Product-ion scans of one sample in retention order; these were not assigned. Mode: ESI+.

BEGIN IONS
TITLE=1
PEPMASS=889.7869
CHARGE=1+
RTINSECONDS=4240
311.247 31
537.552 32
551.517 98
561.534 100
563.694 25
565.582 26
573.718 15
575.668 12
577.631 53
578.609 12
589.652 23
590.661 35
597.567 14
604.614 22
609.510 13
647.450 22
871.796 59
872.802 50
END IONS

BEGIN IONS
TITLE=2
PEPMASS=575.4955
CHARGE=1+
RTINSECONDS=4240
93.069 18
95.085 92
97.100 30
107.084 17
109.100 63
111.116 12
121.100 41
123.115 38
135.115 35
137.131 19
149.131 18
151.146 9
163.146 12
239.234 11
245.224 9
263.234 23
265.249 10
575.496 100
END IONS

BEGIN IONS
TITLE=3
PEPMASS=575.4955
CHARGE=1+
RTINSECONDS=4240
135.016 7
149.159 6
161.073 6
163.110 8
219.184 8
237.260 18
239.207 18
245.225 13
247.174 7
263.229 31
265.242 21
311.227 6
313.250 35
319.259 56
339.282 34
501.598 14
519.559 6
575.503 100
END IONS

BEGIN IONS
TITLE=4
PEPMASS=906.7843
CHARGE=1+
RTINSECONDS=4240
184.071 100
601.511 14
602.515 15
603.527 7
604.531 7
623.493 16
624.496 21
625.508 9
626.512 8
END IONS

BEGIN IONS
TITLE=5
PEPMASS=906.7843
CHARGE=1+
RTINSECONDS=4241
597.544 3
598.612 2
599.569 6
600.584 4
601.609 5
602.578 3
621.561 2
622.847 2
623.562 49
624.563 38
625.565 26
626.580 16
627.551 2
649.552 6
650.564 4
651.604 2
906.787 100
END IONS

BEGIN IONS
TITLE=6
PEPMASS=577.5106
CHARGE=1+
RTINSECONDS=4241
93.069 10
95.085 84
97.100 36
107.084 11
109.100 57
111.116 17
121.100 34
123.115 30
135.115 32
137.131 14
149.131 16
151.146 8
163.146 7
165.162 7
239.234 15
247.239 11
265.250 22
577.511 100
END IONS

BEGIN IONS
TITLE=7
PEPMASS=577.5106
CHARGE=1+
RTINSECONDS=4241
135.123 9
137.133 6
149.062 7
151.072 9
163.084 7
165.090 7
237.292 7
239.192 47
247.211 25
263.229 5
265.216 100
266.235 5
313.323 30
319.297 8
320.247 10
321.248 21
340.262 5
503.524 15
END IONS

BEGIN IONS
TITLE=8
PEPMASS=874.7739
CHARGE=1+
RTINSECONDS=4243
549.585 11
551.664 13
573.558 16
575.563 100
577.567 94
601.563 95
603.578 35
629.683 5
839.822 15
857.779 85
END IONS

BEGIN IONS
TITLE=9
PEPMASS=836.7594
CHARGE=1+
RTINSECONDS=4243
95.084 24
97.100 9
109.100 18
111.116 6
121.100 7
123.115 11
135.116 6
137.131 7
239.234 12
265.248 8
523.465 11
537.480 60
549.480 21
551.496 27
563.495 100
565.512 9
577.511 45
591.526 22
END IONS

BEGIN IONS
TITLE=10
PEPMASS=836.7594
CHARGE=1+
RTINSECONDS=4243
523.526 13
535.556 5
537.487 57
549.586 19
551.545 28
563.494 100
564.260 5
565.555 9
577.564 38
591.571 20
819.806 11
END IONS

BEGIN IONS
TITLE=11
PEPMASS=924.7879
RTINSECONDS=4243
95.084 15
109.100 11
119.084 7
121.100 9
184.071 12
203.177 10
265.249 9
295.238 8
313.248 8
313.270 7
339.285 8
341.301 8
577.511 100
579.526 12
603.527 16
623.496 10
625.510 30
651.526 27
END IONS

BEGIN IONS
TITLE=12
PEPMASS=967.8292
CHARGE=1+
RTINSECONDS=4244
347.128 15
575.570 13
603.650 18
648.773 12
656.764 15
684.749 42
685.614 25
711.456 16
713.054 22
907.697 13
910.842 14
924.525 23
927.200 12
931.838 19
948.856 55
949.997 100
950.858 15
958.663 18
END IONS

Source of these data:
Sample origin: Homo sapiens
Acquired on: LTQ Orbitrap Velos
Preparation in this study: MPLEx chloroform/methanol extraction of cell monolayers; lipid (organic) phase analysed by LC-MS/MS on an LTQ Orbitrap Velos, positive mode, C18 (HSST3) column.
Sample: extract: MPLEx chloroform/methanol, organic phase (lipids); strain: Calu-3; material: cultured lung cells, lipid extract; method: lipidomics LC-MS/MS, positive mode, C18 column, LTQ Orbitrap Velos; treatment: pandemic H1N1 influenza virus (Cal04); time: 24 h
Study: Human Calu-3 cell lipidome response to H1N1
